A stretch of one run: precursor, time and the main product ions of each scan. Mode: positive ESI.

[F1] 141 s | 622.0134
(105.033 42)
(185.943 41)
(215.021 56)
(219.940 46)
(229.978 44)
(245.799 42)
(307.122 44)
(332.825 35)
(337.100 73)
(346.736 38)
(451.993 37)
(465.056 63)
(540.007 100)
(583.691 35)

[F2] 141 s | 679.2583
(149.063 2)
(337.103 57)
(338.106 10)
(365.089 8)
(365.136 100)
(365.202 2)
(365.932 3)
(366.141 21)
(366.204 3)
(439.966 3)
(486.977 3)
(550.847 3)
(589.933 3)
(625.016 3)

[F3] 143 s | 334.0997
(105.032 14)
(106.038 3)
(121.028 2)
(149.059 100)
(150.058 8)
(158.986 3)
(160.991 3)
(179.000 5)
(189.125 3)
(194.969 2)
(197.020 5)
(239.022 2)
(311.905 4)
(334.097 9)

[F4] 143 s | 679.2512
(336.989 2)
(337.104 47)
(338.111 14)
(365.068 4)
(365.136 100)
(366.141 22)
(467.081 2)
(538.103 2)
(549.137 2)
(586.404 2)
(611.387 2)
(638.926 2)
(642.778 2)
(652.054 2)

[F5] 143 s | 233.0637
(95.044 40)
(105.032 100)
(163.072 25)
(181.051 28)
(188.920 26)
(197.009 65)
(208.061 27)
(209.063 32)
(210.929 33)
(211.057 33)
(215.012 27)
(218.040 28)
(218.070 51)
(223.050 34)

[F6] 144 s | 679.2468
(106.126 3)
(337.052 3)
(337.106 43)
(338.109 7)
(342.982 3)
(344.136 2)
(365.135 100)
(366.085 3)
(366.140 26)
(367.143 5)
(385.853 2)
(388.968 2)
(536.957 2)
(554.730 2)

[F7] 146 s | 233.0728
(95.048 5)
(105.013 5)
(105.032 15)
(106.034 5)
(132.957 4)
(157.054 4)
(171.055 7)
(178.996 4)
(197.012 12)
(197.984 3)
(209.064 19)
(210.092 3)
(215.023 9)
(233.077 100)

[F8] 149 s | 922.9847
(229.923 13)
(245.939 11)
(247.933 18)
(250.914 10)
(319.937 19)
(321.928 24)
(453.951 13)
(565.962 30)
(657.974 12)
(675.978 12)
(677.975 69)
(678.965 9)
(789.989 100)
(790.997 14)

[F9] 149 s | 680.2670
(105.031 2)
(163.072 2)
(243.096 2)
(337.102 48)
(338.082 2)
(338.115 5)
(345.056 2)
(364.854 2)
(365.135 100)
(366.137 17)
(367.135 3)
(380.835 2)
(491.956 2)
(500.570 2)

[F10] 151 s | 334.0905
(105.030 7)
(135.024 2)
(149.059 100)
(150.062 7)
(153.123 2)
(175.969 2)
(183.208 2)
(186.906 2)
(252.997 2)
(301.881 2)
(302.145 2)
(306.999 3)
(315.124 2)
(332.235 2)

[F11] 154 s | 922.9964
(245.934 12)
(247.931 24)
(250.913 26)
(321.928 31)
(339.940 12)
(341.938 12)
(433.943 12)
(453.950 17)
(454.932 14)
(565.962 30)
(677.974 66)
(678.984 14)
(789.993 100)
(790.988 16)

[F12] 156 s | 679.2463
(215.016 2)
(223.060 1)
(337.040 2)
(337.105 51)
(338.105 16)
(365.083 5)
(365.136 100)
(366.138 17)
(446.704 2)
(454.943 1)
(486.664 3)
(599.738 2)
(609.075 2)
(660.233 2)

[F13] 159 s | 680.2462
(163.031 3)
(163.075 2)
(284.955 2)
(337.104 49)
(337.197 2)
(337.919 2)
(338.110 10)
(353.059 2)
(365.042 4)
(365.136 100)
(366.137 15)
(367.149 4)
(391.085 2)
(498.951 3)

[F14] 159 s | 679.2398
(105.032 2)
(337.104 58)
(337.728 2)
(338.026 2)
(338.105 17)
(340.134 2)
(343.695 3)
(365.072 4)
(365.136 100)
(366.138 19)
(475.419 3)
(507.092 2)
(521.953 2)
(636.710 3)

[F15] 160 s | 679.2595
(129.983 3)
(267.051 2)
(288.928 2)
(337.103 58)
(338.109 15)
(365.078 5)
(365.135 100)
(366.136 18)
(367.133 2)
(383.911 2)
(469.870 2)
(552.053 2)
(631.043 2)
(640.374 2)

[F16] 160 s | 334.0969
(105.031 9)
(128.990 3)
(149.059 100)
(150.061 6)
(165.076 3)
(197.017 4)
(215.026 3)
(232.999 3)
(285.059 4)
(286.029 4)
(297.947 4)
(327.060 3)
(330.848 3)
(334.093 20)

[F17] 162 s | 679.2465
(149.055 2)
(269.047 3)
(291.129 2)
(308.889 2)
(334.849 2)
(337.104 48)
(338.112 6)
(365.134 100)
(366.141 19)
(405.826 2)
(461.909 2)
(530.519 2)
(598.913 2)
(637.536 2)

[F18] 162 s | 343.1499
(105.033 27)
(106.030 2)
(132.104 2)
(133.946 3)
(149.050 3)
(163.035 2)
(163.074 100)
(164.081 19)
(165.127 2)
(183.873 2)
(185.113 2)
(254.975 2)
(331.215 2)
(339.993 3)

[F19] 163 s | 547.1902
(149.057 4)
(197.015 9)
(233.077 31)
(273.060 4)
(281.011 5)
(337.033 13)
(337.103 100)
(338.112 29)
(339.103 7)
(356.871 6)
(373.873 4)
(430.436 5)
(449.000 4)
(473.027 4)

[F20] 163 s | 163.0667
(85.046 9)
(91.052 14)
(105.031 100)
(116.972 9)
(145.017 12)

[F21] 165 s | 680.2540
(171.081 2)
(282.083 2)
(337.105 64)
(338.109 15)
(339.116 3)
(365.138 100)
(366.102 5)
(366.141 18)
(367.125 3)
(367.151 3)
(392.883 2)
(466.493 3)
(597.621 4)
(631.945 3)

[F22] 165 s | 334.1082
(77.038 4)
(105.033 11)
(149.059 100)
(150.062 10)
(151.066 6)
(151.096 4)
(160.988 4)
(165.002 4)
(191.858 5)
(197.013 4)
(215.021 6)
(293.058 4)
(307.128 4)
(330.862 5)

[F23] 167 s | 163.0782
(105.034 60)
(125.022 8)
(129.096 13)
(139.978 7)
(142.123 7)
(163.075 100)

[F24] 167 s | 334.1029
(89.064 4)
(105.030 5)
(149.059 100)
(150.061 19)
(151.062 6)
(179.008 5)
(187.131 5)
(197.016 4)
(215.025 3)
(220.000 3)
(237.214 3)
(269.110 5)
(297.915 6)
(317.865 4)

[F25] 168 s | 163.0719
(89.056 12)
(105.032 52)
(106.036 5)
(120.067 5)
(134.821 5)
(153.021 6)
(163.075 100)

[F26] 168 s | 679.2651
(165.090 2)
(172.068 2)
(172.952 2)
(267.056 2)
(337.044 2)
(337.104 50)
(338.109 12)
(365.135 100)
(366.138 26)
(368.144 2)
(390.367 2)
(390.913 2)
(553.029 2)
(601.968 2)

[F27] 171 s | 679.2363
(207.133 2)
(215.934 3)
(337.104 69)
(338.106 10)
(339.109 4)
(340.898 2)
(365.135 100)
(366.027 2)
(366.093 4)
(366.137 22)
(388.725 2)
(477.531 2)
(539.218 2)
(550.409 2)

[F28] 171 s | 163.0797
(105.033 100)
(127.040 11)
(139.982 10)
(141.061 22)
(151.025 20)
(151.042 15)

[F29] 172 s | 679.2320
(105.031 2)
(179.003 2)
(221.094 2)
(285.867 3)
(337.105 59)
(338.105 14)
(350.862 2)
(365.135 100)
(366.139 24)
(367.144 5)
(382.809 2)
(404.991 2)
(562.786 3)
(637.561 3)

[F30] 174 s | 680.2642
(216.152 3)
(267.051 3)
(337.104 56)
(338.102 9)
(339.120 3)
(365.134 100)
(366.138 29)
(367.144 3)
(429.961 3)
(478.563 3)
(506.455 3)
(562.834 2)
(634.293 3)
(655.958 3)

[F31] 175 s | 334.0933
(77.038 3)
(89.061 3)
(105.032 12)
(139.998 2)
(149.059 100)
(150.062 17)
(151.064 4)
(166.006 3)
(206.116 2)
(230.968 2)
(236.137 3)
(240.871 2)
(282.056 3)
(285.063 5)

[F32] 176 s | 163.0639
(105.034 100)
(116.968 8)
(137.010 14)
(139.978 30)
(140.981 14)
(160.054 10)

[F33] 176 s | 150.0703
(99.004 5)
(105.032 100)
(147.069 4)

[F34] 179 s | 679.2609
(160.987 3)
(243.094 3)
(337.064 2)
(337.106 49)
(337.153 3)
(338.107 12)
(365.135 100)
(366.136 24)
(368.154 3)
(445.363 3)
(507.939 2)
(565.561 2)
(590.965 2)
(647.263 2)

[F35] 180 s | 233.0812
(105.032 14)
(150.980 5)
(163.083 3)
(173.093 3)
(174.944 3)
(188.002 4)
(189.983 3)
(197.014 4)
(197.081 3)
(214.995 3)
(215.019 5)
(223.928 3)
(229.989 3)
(233.078 100)

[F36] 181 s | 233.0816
(105.032 100)
(117.001 20)
(148.111 25)
(163.029 25)
(185.061 27)
(187.028 25)
(197.011 84)
(202.127 30)
(210.008 30)
(215.021 41)
(216.014 20)
(218.075 31)
(223.003 22)
(229.080 22)

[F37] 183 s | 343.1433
(105.033 36)
(106.034 4)
(107.039 2)
(145.044 2)
(145.065 2)
(149.058 4)
(163.074 100)
(164.078 10)
(247.055 2)
(271.929 2)
(283.034 4)
(322.060 2)
(330.011 2)
(341.195 2)

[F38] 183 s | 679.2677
(316.976 3)
(335.134 3)
(336.997 3)
(337.022 3)
(337.104 83)
(338.109 13)
(365.085 6)
(365.137 100)
(366.139 19)
(367.135 3)
(394.918 3)
(437.913 3)
(462.321 3)
(516.459 3)

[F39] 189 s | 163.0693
(81.069 17)
(105.013 19)
(105.031 100)
(117.979 10)
(131.049 17)
(137.054 8)
(151.051 14)
(157.996 10)

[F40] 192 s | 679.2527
(208.135 3)
(337.102 68)
(337.221 3)
(338.109 12)
(339.091 3)
(365.136 100)
(366.137 29)
(367.137 7)
(412.482 3)
(452.957 3)
(469.060 3)
(525.324 3)
(585.103 3)
(651.565 4)

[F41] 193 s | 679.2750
(105.032 2)
(157.881 3)
(337.104 61)
(338.084 4)
(338.112 8)
(355.982 3)
(361.252 2)
(364.978 3)
(365.134 100)
(366.137 24)
(367.145 4)
(406.172 2)
(492.557 2)
(634.831 2)

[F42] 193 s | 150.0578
(77.039 10)
(105.032 100)
(106.034 17)
(110.009 12)
(126.988 8)
(134.983 10)
(135.049 12)
(150.061 44)

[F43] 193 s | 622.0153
(225.936 82)
(234.916 79)
(330.968 82)
(337.105 100)
(338.915 79)
(393.988 82)
(428.004 89)
(452.065 76)
(455.991 82)
(482.011 87)
(493.909 79)
(498.017 84)
(592.032 89)
(614.859 79)

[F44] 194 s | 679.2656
(147.009 3)
(337.048 2)
(337.104 42)
(338.107 7)
(364.978 2)
(365.136 100)
(366.138 28)
(367.142 3)
(373.084 3)
(408.952 3)
(468.706 2)
(597.932 3)
(624.485 2)
(627.681 3)

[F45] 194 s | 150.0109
(95.085 7)
(105.033 100)
(106.026 12)
(150.013 12)

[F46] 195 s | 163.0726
(83.084 6)
(84.961 8)
(91.051 4)
(96.991 4)
(105.034 67)
(137.052 7)
(139.983 8)
(149.040 7)
(163.075 100)

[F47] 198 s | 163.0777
(104.009 7)
(105.031 77)
(106.039 5)
(119.003 5)
(125.998 7)
(160.076 8)
(163.076 100)

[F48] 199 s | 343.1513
(83.020 2)
(105.033 23)
(106.036 3)
(128.947 3)
(163.075 100)
(164.079 13)
(165.066 3)
(233.034 2)
(238.989 2)
(244.949 3)
(267.034 2)
(285.992 2)
(303.024 3)
(325.073 2)

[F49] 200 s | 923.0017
(229.922 6)
(245.935 13)
(247.930 26)
(250.912 10)
(321.929 19)
(341.937 7)
(431.941 7)
(451.953 6)
(453.950 10)
(565.966 18)
(677.972 47)
(678.977 9)
(789.987 56)
(923.013 100)

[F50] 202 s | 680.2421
(151.990 2)
(285.069 3)
(337.028 2)
(337.103 75)
(338.111 16)
(365.078 3)
(365.136 100)
(365.195 3)
(366.090 2)
(366.139 33)
(367.146 8)
(375.216 3)
(398.035 3)
(409.068 3)

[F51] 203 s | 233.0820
(105.031 13)
(140.004 4)
(150.935 5)
(164.982 3)
(178.996 6)
(186.107 5)
(190.096 3)
(197.005 4)
(208.899 4)
(214.917 3)
(215.019 13)
(219.015 3)
(233.078 100)

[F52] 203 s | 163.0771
(91.052 8)
(95.047 7)
(105.031 82)
(120.010 4)
(121.955 7)
(137.053 8)
(149.061 8)
(161.014 7)
(163.076 100)

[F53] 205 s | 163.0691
(84.955 10)
(105.032 78)
(116.965 8)
(137.055 16)
(139.980 12)
(140.061 6)
(156.035 5)
(163.073 100)

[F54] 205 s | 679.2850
(286.077 2)
(331.042 2)
(337.105 64)
(338.105 11)
(365.044 2)
(365.135 100)
(366.141 30)
(378.233 2)
(415.223 2)
(490.994 2)
(501.548 2)
(616.664 2)
(619.095 2)
(641.508 2)

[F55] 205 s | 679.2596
(206.980 2)
(221.060 2)
(337.050 3)
(337.103 61)
(338.110 13)
(364.885 2)
(365.075 4)
(365.136 100)
(366.094 2)
(366.135 30)
(367.144 5)
(392.091 2)
(445.980 2)
(557.740 3)

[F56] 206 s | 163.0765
(105.031 37)
(109.015 6)
(118.012 5)
(144.991 5)
(148.057 7)
(163.075 100)

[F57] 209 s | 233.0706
(105.033 93)
(159.069 25)
(163.075 30)
(179.004 32)
(197.010 49)
(200.054 39)
(209.051 56)
(215.021 100)
(216.006 15)
(227.068 29)

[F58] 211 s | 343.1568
(105.033 13)
(106.037 4)
(117.001 2)
(123.118 2)
(163.074 100)
(163.122 2)
(164.077 15)
(212.983 3)
(262.063 3)
(270.947 2)
(283.026 3)
(303.009 2)
(305.009 2)
(312.003 2)

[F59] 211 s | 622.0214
(124.054 8)
(164.916 9)
(178.997 8)
(197.030 10)
(210.924 9)
(243.921 8)
(245.942 8)
(277.025 14)
(304.024 8)
(366.105 9)
(389.250 9)
(514.135 10)
(558.323 9)
(622.029 100)

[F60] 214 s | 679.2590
(126.045 2)
(303.195 2)
(337.104 68)
(338.110 6)
(339.098 2)
(355.897 2)
(365.137 100)
(366.053 3)
(366.137 23)
(367.139 4)
(368.144 4)
(451.068 2)
(607.037 3)
(659.587 2)

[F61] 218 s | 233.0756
(105.033 11)
(106.042 3)
(111.082 2)
(124.002 2)
(153.002 2)
(167.007 3)
(172.952 2)
(173.014 2)
(209.065 2)
(210.966 2)
(215.018 6)
(220.087 2)
(229.009 2)
(233.078 100)

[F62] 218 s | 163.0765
(95.048 10)
(105.032 49)
(106.036 11)
(118.061 5)
(119.041 6)
(121.968 6)
(143.956 6)
(149.060 7)
(159.975 6)
(160.071 6)
(163.073 100)

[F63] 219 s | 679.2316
(221.050 2)
(236.939 2)
(337.105 46)
(338.109 6)
(352.827 2)
(363.192 2)
(365.137 100)
(366.140 30)
(367.150 3)
(579.192 2)
(581.114 2)
(589.757 3)
(619.948 3)
(652.530 2)

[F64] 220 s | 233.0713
(105.033 100)
(107.983 25)
(160.991 17)
(163.067 20)
(188.067 26)
(192.995 23)
(193.933 20)
(196.993 36)
(198.211 31)
(200.031 30)
(200.129 37)
(209.069 25)
(215.023 90)
(216.021 19)

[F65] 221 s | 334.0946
(105.033 14)
(126.018 2)
(145.053 3)
(149.059 100)
(150.061 14)
(179.011 3)
(197.013 6)
(211.031 3)
(215.022 6)
(268.914 2)
(285.058 2)
(293.049 3)
(300.032 3)
(334.095 20)

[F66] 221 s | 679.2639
(276.137 4)
(285.070 3)
(337.105 51)
(338.110 17)
(364.997 4)
(365.063 4)
(365.135 100)
(365.255 3)
(366.101 2)
(366.141 23)
(367.149 3)
(391.086 5)
(615.115 3)
(633.610 3)

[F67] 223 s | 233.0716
(105.032 80)
(121.070 20)
(160.989 30)
(178.998 20)
(189.846 26)
(191.021 20)
(207.091 24)
(209.062 100)
(210.051 21)
(211.987 19)
(215.022 47)
(218.071 67)
(219.060 24)
(231.078 26)

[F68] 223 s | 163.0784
(95.005 27)
(101.092 27)
(105.029 100)
(106.036 16)
(119.993 16)
(131.005 33)
(136.926 13)
(139.980 19)
(149.063 40)
(151.016 20)

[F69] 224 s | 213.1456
(105.030 7)
(105.045 11)
(106.035 18)
(144.956 9)
(149.060 15)
(150.064 32)
(150.909 9)
(166.105 8)
(167.909 7)
(191.156 6)
(200.094 8)
(203.093 19)
(210.937 8)
(213.145 100)

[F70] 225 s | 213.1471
(105.032 27)
(144.111 8)
(149.056 13)
(149.933 7)
(150.064 15)
(152.069 9)
(161.992 7)
(178.031 9)
(195.128 10)
(197.007 11)
(197.971 10)
(202.999 12)
(205.011 6)
(213.146 100)

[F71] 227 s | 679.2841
(337.104 58)
(338.108 7)
(339.107 2)
(365.136 100)
(366.141 14)
(366.179 2)
(367.142 3)
(391.091 2)
(399.097 2)
(409.487 3)
(601.109 2)
(602.157 2)
(615.191 2)
(616.810 2)

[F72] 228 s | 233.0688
(105.030 45)
(163.111 44)
(170.911 31)
(174.149 47)
(179.003 69)
(189.047 47)
(189.920 37)
(197.008 93)
(204.967 44)
(204.988 64)
(209.065 100)
(214.067 29)
(215.022 36)
(228.971 31)

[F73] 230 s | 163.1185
(75.025 15)
(77.003 22)
(79.052 16)
(105.010 14)
(105.033 100)
(128.032 18)
(136.928 14)
(148.086 14)
(149.065 17)
(152.985 15)
(163.115 32)

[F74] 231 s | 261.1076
(105.032 10)
(149.011 8)
(149.100 11)
(154.943 9)
(163.030 8)
(169.086 6)
(177.910 8)
(233.076 8)
(249.049 8)
(261.108 100)

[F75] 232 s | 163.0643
(85.998 29)
(91.052 42)
(98.982 27)
(105.012 26)
(105.030 99)
(131.056 34)
(137.063 53)
(144.867 100)
(161.069 26)

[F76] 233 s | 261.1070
(77.037 8)
(160.075 7)
(163.027 9)
(172.958 9)
(174.050 6)
(176.942 8)
(193.067 11)
(196.952 5)
(211.025 6)
(216.902 5)
(227.162 9)
(244.030 14)
(244.078 6)
(261.109 100)

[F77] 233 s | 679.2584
(131.084 2)
(153.083 2)
(187.024 2)
(326.897 2)
(336.989 3)
(337.103 51)
(338.108 11)
(365.134 100)
(366.024 2)
(366.096 2)
(366.139 20)
(367.145 7)
(399.248 2)
(423.003 2)

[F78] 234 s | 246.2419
(88.076 7)
(105.034 6)
(124.081 5)
(152.095 5)
(163.017 4)
(178.996 5)
(181.045 8)
(184.206 8)
(188.962 4)
(189.089 12)
(202.228 5)
(207.097 8)
(228.209 5)
(246.244 100)

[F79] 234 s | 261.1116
(142.950 56)
(147.116 66)
(172.947 56)
(172.992 51)
(189.000 56)
(194.931 54)
(215.023 41)
(230.071 81)
(238.997 66)
(239.061 100)
(249.105 49)
(257.107 39)

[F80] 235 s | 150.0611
(77.038 8)
(95.050 11)
(105.033 100)
(106.036 18)
(150.061 49)

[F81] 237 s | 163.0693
(103.946 10)
(105.032 100)
(106.031 11)
(107.046 16)
(107.066 12)
(132.089 14)
(135.078 55)
(160.000 16)

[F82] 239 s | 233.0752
(77.039 5)
(84.960 3)
(105.033 12)
(111.075 4)
(135.986 3)
(183.031 4)
(185.996 3)
(192.890 3)
(197.009 9)
(209.064 4)
(211.942 4)
(215.014 6)
(224.046 4)
(233.078 100)

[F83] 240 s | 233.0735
(77.038 19)
(100.073 13)
(105.033 100)
(106.887 15)
(144.992 20)
(158.905 14)
(180.108 20)
(188.164 13)
(191.015 16)
(200.060 22)
(209.066 14)
(215.013 30)
(216.021 18)
(228.012 17)

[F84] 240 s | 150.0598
(98.939 13)
(105.014 16)
(105.034 100)
(130.019 18)
(132.002 18)
(146.029 21)
(146.090 21)
(150.063 98)

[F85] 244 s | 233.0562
(105.031 100)
(133.985 67)
(143.001 42)
(152.900 50)
(160.991 55)
(163.083 57)
(168.944 57)
(190.167 43)
(191.988 40)
(197.011 85)
(208.793 38)
(209.067 58)
(211.937 42)
(215.025 95)

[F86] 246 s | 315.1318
(105.033 11)
(127.909 1)
(148.848 1)
(148.956 1)
(149.058 100)
(150.061 15)
(244.218 1)
(313.014 1)

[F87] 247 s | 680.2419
(243.106 4)
(325.980 3)
(337.103 45)
(338.108 6)
(365.136 100)
(366.140 13)
(367.146 4)
(370.197 2)
(392.080 3)
(450.901 2)
(544.452 2)
(560.990 3)
(584.609 3)
(665.008 4)

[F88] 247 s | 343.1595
(85.084 2)
(105.032 15)
(106.039 4)
(131.088 3)
(163.075 100)
(164.078 13)
(165.082 3)
(204.055 2)
(245.096 2)
(249.056 2)
(256.934 2)
(283.019 2)
(307.284 2)
(310.987 3)

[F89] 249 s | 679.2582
(149.910 3)
(211.038 3)
(236.917 2)
(334.070 3)
(337.104 49)
(338.111 6)
(356.861 2)
(365.136 100)
(366.141 25)
(434.036 3)
(438.501 3)
(498.944 3)
(549.982 2)
(574.442 2)

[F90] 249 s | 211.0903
(89.060 4)
(104.998 6)
(105.033 21)
(106.035 14)
(107.086 6)
(146.999 7)
(149.038 5)
(149.060 100)
(150.064 10)
(151.111 8)
(165.983 7)
(193.090 5)
(205.970 4)
(206.985 4)

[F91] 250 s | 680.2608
(243.096 2)
(319.174 3)
(337.048 4)
(337.104 52)
(338.107 17)
(339.115 2)
(339.131 3)
(365.134 100)
(365.247 3)
(366.136 25)
(367.149 2)
(462.881 3)
(471.016 3)
(495.939 3)

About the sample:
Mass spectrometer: maXis
Study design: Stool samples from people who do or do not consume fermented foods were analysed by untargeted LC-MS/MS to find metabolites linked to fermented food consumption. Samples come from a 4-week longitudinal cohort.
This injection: run type: blank
Dataset: Danone fermentation study
